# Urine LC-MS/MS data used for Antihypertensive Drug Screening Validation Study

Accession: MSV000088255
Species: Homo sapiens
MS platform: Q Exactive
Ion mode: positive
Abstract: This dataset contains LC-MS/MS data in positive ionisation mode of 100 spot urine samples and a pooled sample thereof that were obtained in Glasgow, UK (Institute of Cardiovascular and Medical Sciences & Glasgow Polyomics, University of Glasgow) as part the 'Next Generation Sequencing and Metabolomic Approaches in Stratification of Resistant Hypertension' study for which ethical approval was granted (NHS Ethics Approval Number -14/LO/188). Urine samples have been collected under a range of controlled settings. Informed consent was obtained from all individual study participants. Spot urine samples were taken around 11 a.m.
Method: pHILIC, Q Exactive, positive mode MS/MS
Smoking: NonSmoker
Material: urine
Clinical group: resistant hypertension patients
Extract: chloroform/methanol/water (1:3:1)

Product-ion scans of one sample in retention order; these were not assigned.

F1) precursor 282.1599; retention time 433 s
-----
70.0650 [12]
84.0445 [11]
91.0543 [11]
130.0502 [11]
180.0808 [5]
194.0825 [22]
195.0919 [100]
208.0977 [6]
264.1487 [10]
282.1583 [20]
-----

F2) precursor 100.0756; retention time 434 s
-----
55.0547 [7]
56.0499 [6]
58.0291 [3]
67.0419 [3]
67.0544 [3]
68.0497 [8]
72.0444 [2]
82.0652 [11]
83.0728 [14]
100.0754 [100]
-----

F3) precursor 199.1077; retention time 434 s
-----
69.0701 [23]
100.0755 [25]
108.0678 [21]
109.0764 [33]
121.0762 [61]
133.0758 [32]
135.0917 [48]
163.0873 [51]
181.0966 [37]
199.1073 [100]
-----

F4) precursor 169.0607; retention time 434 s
-----
54.0342 [9]
68.0496 [4]
81.0447 [3]
95.0601 [18]
96.0443 [3]
96.0684 [9]
97.0757 [16]
123.0548 [100]
125.0707 [15]
169.0602 [18]
-----

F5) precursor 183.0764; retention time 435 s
-----
95.0602 [13]
96.0445 [7]
96.0686 [6]
107.0605 [19]
122.0472 [6]
123.0550 [100]
124.0747 [5]
137.0700 [4]
140.0573 [5]
183.0774 [86]
-----

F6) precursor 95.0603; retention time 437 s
-----
53.9978 [100]
54.0343 [78]
68.0496 [10]
95.0601 [56]
-----

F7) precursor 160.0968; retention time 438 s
-----
55.0547 [4]
56.0498 [7]
70.0650 [4]
86.0596 [3]
98.0602 [12]
98.0960 [4]
100.0754 [100]
142.0864 [18]
160.0962 [10]
-----

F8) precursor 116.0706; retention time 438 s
-----
55.0184 [41]
55.0548 [13]
56.0497 [3]
57.0338 [15]
70.0651 [35]
71.0493 [84]
72.0806 [19]
98.0602 [41]
99.0437 [29]
116.0710 [100]
-----

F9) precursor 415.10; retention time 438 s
-----
62.9293 [12]
187.8828 [33]
189.8822 [64]
191.8783 [7]
199.0222 [17]
239.0670 [100]
367.7457 [7]
368.7443 [13]
369.7480 [33]
392.7586 [12]
-----

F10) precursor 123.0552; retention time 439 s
-----
54.0343 [23]
55.0183 [3]
68.0496 [12]
80.0491 [5]
83.9327 [3]
95.0600 [24]
96.0443 [4]
105.0365 [4]
123.0547 [100]
-----

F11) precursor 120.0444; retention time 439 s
-----
65.0388 [70]
92.0498 [100]
110.0597 [3]
120.0440 [79]
-----

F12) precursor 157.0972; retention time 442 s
-----
55.0183 [17]
55.0549 [6]
57.0336 [4]
70.0649 [15]
71.0492 [7]
98.0601 [19]
111.0921 [10]
113.1070 [6]
116.0710 [100]
157.0981 [4]
-----

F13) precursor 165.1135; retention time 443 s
-----
66.0341 [37]
83.0600 [16]
95.0126 [6]
107.0604 [100]
124.0868 [56]
148.0867 [54]
165.1134 [40]
-----

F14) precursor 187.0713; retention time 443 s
-----
62.9294 [29]
95.0600 [48]
96.0684 [55]
97.0765 [47]
121.9669 [23]
123.0550 [26]
125.0705 [49]
141.0653 [100]
169.0599 [62]
187.0722 [91]
-----

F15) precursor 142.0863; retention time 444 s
-----
56.0499 [5]
68.0498 [75]
96.0810 [65]
100.0755 [8]
114.0553 [4]
142.0865 [100]
-----

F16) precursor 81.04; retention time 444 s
-----
53.9978 [43]
54.0343 [100]
-----

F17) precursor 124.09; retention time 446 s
-----
80.0491 [2]
83.0606 [15]
95.0125 [62]
96.0442 [18]
124.0867 [100]
-----

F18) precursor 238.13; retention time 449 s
-----
64.9275 [46]
117.0547 [9]
173.8676 [6]
191.8783 [100]
214.8947 [52]
-----

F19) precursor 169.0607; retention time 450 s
-----
54.0343 [9]
68.0497 [4]
81.0449 [4]
84.0445 [4]
95.0601 [18]
96.0684 [11]
97.0758 [19]
123.0549 [100]
125.0707 [21]
169.0603 [22]
-----

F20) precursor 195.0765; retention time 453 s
-----
65.0388 [19]
92.0497 [34]
120.0441 [100]
-----

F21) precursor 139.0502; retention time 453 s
-----
56.9652 [16]
66.0342 [9]
93.0445 [40]
111.0553 [4]
111.0631 [6]
121.0394 [100]
139.0497 [7]
-----

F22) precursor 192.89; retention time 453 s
-----
53.0027 [4]
59.0494 [100]
117.0907 [3]
165.0904 [23]
-----

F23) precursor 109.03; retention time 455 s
-----
62.9901 [100]
65.0060 [52]
91.0214 [6]
109.0319 [41]
-----

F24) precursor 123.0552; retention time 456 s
-----
54.0340 [21]
55.0179 [5]
68.0496 [7]
78.9120 [1]
82.0286 [1]
95.0601 [31]
96.0443 [8]
123.0548 [100]
-----

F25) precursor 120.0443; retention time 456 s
-----
60.9918 [4]
65.0387 [70]
92.0495 [100]
110.0597 [16]
120.0439 [64]
-----

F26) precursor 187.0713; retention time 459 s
-----
81.0448 [8]
84.0443 [8]
95.0601 [46]
96.0684 [51]
97.0758 [43]
123.0549 [34]
125.0706 [42]
141.0656 [100]
169.0602 [50]
187.0723 [78]
-----

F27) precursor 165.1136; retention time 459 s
-----
66.0340 [39]
83.0599 [12]
107.0603 [100]
124.0866 [56]
148.0867 [55]
165.1133 [41]
-----

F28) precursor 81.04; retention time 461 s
-----
53.9978 [42]
54.0343 [100]
-----

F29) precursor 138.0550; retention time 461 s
-----
65.0387 [13]
80.0491 [4]
82.0652 [4]
92.0497 [11]
93.0572 [20]
110.0596 [100]
120.0440 [28]
138.0555 [43]
-----

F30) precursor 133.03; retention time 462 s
-----
53.0026 [6]
64.9273 [60]
69.0335 [100]
91.9384 [13]
105.0365 [13]
109.9489 [46]
110.0597 [5]
123.9649 [19]
133.0320 [14]
-----

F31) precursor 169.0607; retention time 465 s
-----
54.0342 [6]
81.0447 [6]
84.0445 [5]
95.0600 [16]
96.0443 [3]
96.0684 [16]
97.0756 [29]
123.0548 [100]
125.0705 [36]
169.0602 [31]
-----

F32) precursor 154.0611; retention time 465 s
-----
52.0185 [2]
68.0135 [46]
69.0449 [8]
95.0240 [70]
110.0608 [2]
112.0509 [63]
126.0551 [9]
136.0512 [40]
154.0613 [100]
-----

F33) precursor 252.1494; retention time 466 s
-----
98.9843 [13]
115.0542 [8]
167.0722 [6]
180.0814 [6]
194.0830 [26]
195.0921 [94]
209.1074 [27]
252.1501 [100]
-----

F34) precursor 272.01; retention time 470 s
-----
62.9294 [53]
95.0601 [86]
96.0684 [16]
123.0547 [28]
134.0594 [22]
174.9934 [25]
177.0086 [22]
205.0040 [28]
248.9935 [100]
272.0072 [31]
-----

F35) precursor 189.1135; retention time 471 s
-----
64.0419 [3]
64.9274 [9]
66.0340 [49]
95.0601 [6]
106.9051 [4]
107.0603 [100]
123.9636 [4]
148.0866 [45]
189.1128 [81]
-----

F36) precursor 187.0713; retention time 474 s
-----
81.0447 [12]
86.0598 [11]
95.0601 [45]
96.0684 [52]
97.0758 [48]
123.0549 [37]
125.0706 [47]
141.0655 [100]
169.0601 [55]
187.0723 [81]
-----

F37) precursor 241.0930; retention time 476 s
-----
55.0295 [8]
57.0336 [7]
67.0180 [24]
110.0345 [27]
125.1077 [5]
127.0610 [12]
128.0451 [100]
136.0498 [5]
171.1135 [7]
-----

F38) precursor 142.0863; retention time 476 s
-----
56.0500 [7]
68.0498 [77]
96.0810 [65]
100.0755 [15]
114.0553 [4]
142.0865 [100]
-----

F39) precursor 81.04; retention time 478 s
-----
53.9977 [30]
54.0343 [100]
-----

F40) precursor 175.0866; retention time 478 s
-----
53.0390 [4]
79.0546 [13]
105.0335 [14]
106.0651 [30]
134.0595 [100]
-----

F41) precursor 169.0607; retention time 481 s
-----
95.0600 [21]
96.0684 [21]
97.0757 [35]
121.9667 [14]
123.0548 [96]
125.0706 [41]
134.0596 [16]
144.9831 [9]
151.0624 [33]
169.0601 [100]
-----

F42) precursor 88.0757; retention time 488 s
-----
55.9048 [1]
70.0650 [44]
72.0851 [2]
88.0753 [100]
-----

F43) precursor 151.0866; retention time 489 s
-----
79.0539 [13]
82.0399 [4]
94.0398 [3]
105.0335 [12]
106.0651 [27]
110.0347 [13]
134.0596 [100]
-----

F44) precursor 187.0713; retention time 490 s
-----
81.0448 [9]
86.0598 [34]
95.0602 [45]
96.0685 [51]
97.0758 [46]
123.0549 [39]
125.0706 [41]
141.0655 [100]
169.0601 [53]
187.0723 [80]
-----

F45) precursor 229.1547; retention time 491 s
-----
58.0653 [12]
60.0809 [3]
70.0650 [83]
96.0809 [8]
142.0864 [26]
183.0915 [3]
229.1533 [100]
-----

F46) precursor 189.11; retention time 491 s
-----
64.9274 [14]
66.0340 [45]
107.0602 [100]
148.0866 [47]
189.1125 [75]
-----

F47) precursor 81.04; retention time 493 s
-----
53.9977 [36]
54.0343 [100]
-----

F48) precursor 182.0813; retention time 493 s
-----
80.0498 [7]
108.0442 [40]
109.0526 [16]
118.0324 [5]
122.0600 [5]
126.0555 [28]
136.0754 [100]
139.1232 [6]
164.0710 [86]
182.0806 [59]
-----

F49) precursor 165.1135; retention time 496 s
-----
59.0493 [16]
66.0341 [42]
83.0599 [12]
101.0251 [4]
101.0598 [5]
103.0387 [4]
107.0603 [100]
124.0867 [62]
148.0870 [63]
165.1130 [37]
-----

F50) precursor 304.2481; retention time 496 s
-----
53.0024 [6]
55.0547 [11]
69.0700 [74]
83.0858 [3]
111.1164 [100]
199.1684 [11]
-----

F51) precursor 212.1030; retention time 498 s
-----
58.0655 [41]
68.0497 [20]
72.0809 [35]
90.0911 [22]
95.0600 [39]
96.0683 [57]
109.0762 [100]
123.0105 [28]
124.0865 [13]
171.0768 [14]
-----

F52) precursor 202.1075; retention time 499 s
-----
60.0443 [4]
85.0650 [4]
90.0548 [5]
94.0649 [5]
102.0909 [5]
122.0600 [17]
124.0762 [4]
142.0866 [4]
184.0967 [16]
202.1067 [100]
-----

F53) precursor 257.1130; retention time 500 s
-----
53.0391 [14]
80.0493 [22]
82.0654 [20]
108.0443 [69]
109.0526 [5]
125.0707 [48]
149.0230 [8]
212.0958 [21]
240.0876 [26]
257.1135 [100]
-----

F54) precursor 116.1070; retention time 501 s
-----
70.0650 [4]
72.0810 [4]
84.0810 [20]
98.0961 [87]
99.1046 [64]
116.1067 [100]
-----

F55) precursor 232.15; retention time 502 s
-----
60.0809 [3]
85.0286 [100]
173.0815 [19]
202.7651 [3]
232.1532 [41]
-----

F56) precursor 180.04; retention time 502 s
-----
56.9652 [100]
97.9911 [9]
105.0334 [8]
116.0022 [15]
-----

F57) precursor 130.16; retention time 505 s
-----
56.0641 [6]
57.0700 [13]
74.0964 [10]
112.0757 [11]
130.1583 [100]
-----

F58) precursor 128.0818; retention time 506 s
-----
55.0547 [6]
57.0452 [27]
82.0653 [44]
86.0598 [56]
86.0960 [2]
128.0823 [100]
-----

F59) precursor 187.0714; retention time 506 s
-----
86.0598 [100]
95.0602 [40]
96.0685 [41]
97.0758 [39]
123.0549 [27]
125.0705 [43]
141.0655 [92]
146.0804 [7]
169.0601 [46]
187.0723 [77]
-----

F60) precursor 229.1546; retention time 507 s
-----
58.0657 [9]
59.0730 [2]
60.0811 [5]
70.0651 [61]
96.0809 [6]
114.0555 [5]
114.0911 [2]
124.0763 [2]
142.0867 [27]
229.1534 [100]
-----
